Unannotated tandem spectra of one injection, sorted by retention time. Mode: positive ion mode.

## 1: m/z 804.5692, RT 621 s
m/z 117.091 <9>; 146.980 <6>; 157.104 <5>; 157.123 <5>; 175.133 <7>; 184.072 <100>; 186.125 <4>; 233.177 <6>; 331.207 <7>; 389.248 <9>; 447.297 <14>; 505.336 <11>; 563.378 <9>; 621.420 <8>; 679.453 <8>; 737.510 <4>; 784.580 <6>; 795.537 <6>; 802.594 <9>.

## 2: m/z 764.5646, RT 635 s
m/z 184.071 <23>; 185.077 <2>; 761.586 <4>; 764.563 <100>.

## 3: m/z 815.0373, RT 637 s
m/z 87.046 <4>; 184.073 <18>; 203.120 <2>; 417.251 <4>; 475.287 <3>; 476.298 <2>; 533.328 <2>; 591.376 <2>; 649.410 <2>; 673.619 <3>; 674.605 <2>; 791.532 <4>; 792.015 <2>; 792.536 <2>; 815.036 <100>.

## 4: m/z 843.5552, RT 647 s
m/z 87.045 <4>; 99.079 <1>; 115.076 <1>; 157.124 <1>; 184.070 <7>; 197.115 <1>; 200.114 <2>; 206.130 <1>; 229.143 <1>; 261.173 <2>; 359.203 <1>; 399.238 <1>; 417.242 <2>; 475.288 <3>; 476.292 <1>; 533.334 <2>; 534.337 <1>; 591.368 <2>; 592.371 <1>; 599.507 <4>; 600.509 <3>; 649.419 <1>; 650.409 <1>; 707.462 <3>; 708.454 <1>; 765.488 <2>; 784.487 <2>; 785.489 <1>; 820.565 <2>; 821.057 <2>; 823.538 <1>; 841.086 <1>; 841.589 <1>; 843.554 <100>.

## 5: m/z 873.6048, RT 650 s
m/z 117.089 <3>; 184.073 <26>; 505.339 <3>; 599.501 <6>; 600.519 <3>; 679.466 <3>; 737.490 <3>; 803.561 <3>; 873.602 <100>.

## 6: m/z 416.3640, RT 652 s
m/z 150.067 <22>; 151.075 <100>; 152.080 <13>; 177.091 <5>; 191.107 <19>; 416.365 <34>.

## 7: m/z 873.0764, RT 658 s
m/z 87.044 <1>; 157.121 <2>; 184.072 <8>; 200.122 <1>; 417.244 <4>; 475.289 <2>; 533.323 <3>; 591.381 <3>; 592.372 <2>; 649.414 <3>; 707.468 <2>; 708.461 <1>; 765.491 <3>; 870.090 <3>; 870.591 <2>; 871.095 <2>; 873.079 <100>.

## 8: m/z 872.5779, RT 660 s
m/z 87.046 <3>; 184.073 <7>; 200.121 <2>; 229.140 <2>; 316.205 <2>; 417.243 <2>; 418.250 <2>; 475.291 <4>; 532.325 <2>; 533.335 <3>; 591.363 <2>; 599.507 <2>; 649.419 <3>; 707.449 <3>; 765.495 <2>; 824.541 <2>; 849.578 <3>; 850.075 <3>; 870.103 <2>; 870.597 <2>; 870.698 <2>; 872.577 <100>.

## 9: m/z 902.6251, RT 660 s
m/z 99.082 <3>; 117.087 <1>; 186.126 <2>; 215.146 <2>; 233.173 <2>; 389.243 <2>; 447.297 <3>; 505.339 <2>; 621.419 <2>; 679.456 <4>; 737.499 <3>; 795.544 <2>; 873.098 <2>; 902.622 <100>.

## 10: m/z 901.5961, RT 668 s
m/z 87.046 <3>; 115.076 <2>; 200.121 <3>; 258.160 <2>; 359.206 <2>; 417.246 <2>; 475.291 <2>; 533.337 <1>; 534.328 <2>; 591.378 <2>; 649.417 <4>; 650.419 <2>; 707.450 <3>; 765.472 <1>; 766.516 <1>; 823.534 <2>; 879.094 <1>; 899.125 <3>; 899.606 <2>; 901.598 <100>.

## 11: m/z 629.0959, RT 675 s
m/z 530.371 <4>; 629.092 <100>.

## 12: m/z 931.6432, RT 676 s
m/z 87.045 <4>; 117.090 <3>; 337.169 <5>; 417.249 <2>; 533.322 <2>; 591.367 <2>; 599.501 <6>; 600.512 <3>; 601.528 <2>; 621.420 <2>; 649.412 <2>; 679.452 <2>; 707.451 <2>; 737.513 <3>; 765.507 <2>; 795.556 <2>; 928.640 <2>; 929.151 <3>; 931.639 <100>.

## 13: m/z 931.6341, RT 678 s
m/z 87.045 <2>; 99.080 <5>; 337.168 <4>; 417.242 <2>; 533.332 <3>; 575.500 <2>; 591.370 <2>; 592.388 <2>; 599.513 <6>; 601.528 <2>; 649.426 <3>; 650.408 <2>; 707.454 <5>; 765.501 <2>; 823.553 <2>; 928.645 <3>; 931.626 <100>.

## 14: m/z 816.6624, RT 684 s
m/z 262.253 <24>; 263.249 <12>; 280.262 <32>; 298.276 <23>; 299.278 <6>; 316.286 <8>; 356.352 <7>; 600.568 <8>; 618.583 <24>; 619.591 <12>; 636.593 <100>; 637.601 <54>; 638.603 <7>; 654.606 <74>; 655.607 <32>; 656.612 <9>; 814.462 <6>; 814.538 <20>; 815.041 <20>.

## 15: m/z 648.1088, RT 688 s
m/z 409.258 <4>; 648.107 <100>.

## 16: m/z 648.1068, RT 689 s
m/z 409.269 <4>; 447.290 <4>; 648.107 <100>.

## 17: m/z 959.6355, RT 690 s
m/z 157.122 <3>; 175.139 <3>; 200.122 <2>; 215.146 <2>; 337.168 <3>; 359.201 <5>; 475.286 <2>; 591.369 <3>; 599.498 <3>; 621.407 <3>; 707.451 <3>; 765.505 <4>; 957.176 <3>; 957.662 <3>; 959.638 <100>.

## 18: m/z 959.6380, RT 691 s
m/z 87.045 <4>; 157.121 <3>; 417.242 <3>; 475.284 <4>; 505.325 <2>; 533.335 <4>; 599.508 <4>; 600.504 <3>; 707.458 <4>; 765.494 <3>; 824.539 <3>; 957.169 <2>; 959.640 <100>.

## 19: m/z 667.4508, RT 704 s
m/z 666.768 <26>; 667.102 <25>; 667.297 <4>; 667.408 <67>; 667.450 <100>; 667.790 <100>.

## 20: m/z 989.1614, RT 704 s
m/z 475.284 <3>; 986.157 <4>; 989.164 <100>.

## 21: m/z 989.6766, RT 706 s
m/z 417.241 <3>; 987.183 <3>; 989.680 <100>.

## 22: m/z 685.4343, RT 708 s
m/z 685.435 <100>.

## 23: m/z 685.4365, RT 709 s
m/z 683.438 <1>; 685.436 <100>.

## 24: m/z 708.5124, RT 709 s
m/z 439.201 <10>; 495.266 <69>; 496.272 <22>; 551.328 <95>; 552.333 <37>; 553.336 <8>; 607.390 <100>; 608.396 <39>; 609.403 <9>; 663.456 <95>; 664.459 <50>; 665.456 <11>; 708.510 <4>.

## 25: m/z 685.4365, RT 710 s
m/z 685.436 <100>.

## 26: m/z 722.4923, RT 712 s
m/z 439.207 <5>; 495.265 <28>; 496.267 <9>; 551.330 <33>; 552.332 <13>; 607.392 <47>; 608.394 <14>; 609.401 <6>; 663.453 <29>; 664.455 <15>; 685.435 <100>; 686.438 <30>.

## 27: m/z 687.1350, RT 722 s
m/z 409.264 <4>; 447.291 <5>; 616.493 <10>; 685.431 <30>; 687.136 <100>.

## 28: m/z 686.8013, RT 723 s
m/z 438.286 <7>; 686.798 <100>.

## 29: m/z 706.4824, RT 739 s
m/z 705.476 <13>; 705.804 <12>; 706.144 <74>; 706.352 <5>; 706.481 <100>; 706.819 <65>.

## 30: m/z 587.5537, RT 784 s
m/z 587.355 <1>; 587.550 <100>.

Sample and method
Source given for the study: food metagenome
Instrument: maXis
Preparation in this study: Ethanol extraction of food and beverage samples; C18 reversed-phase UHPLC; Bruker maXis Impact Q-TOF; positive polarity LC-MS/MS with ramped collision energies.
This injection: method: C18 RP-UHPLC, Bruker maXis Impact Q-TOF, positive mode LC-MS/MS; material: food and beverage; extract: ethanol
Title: Global Foodomics dataset 3500
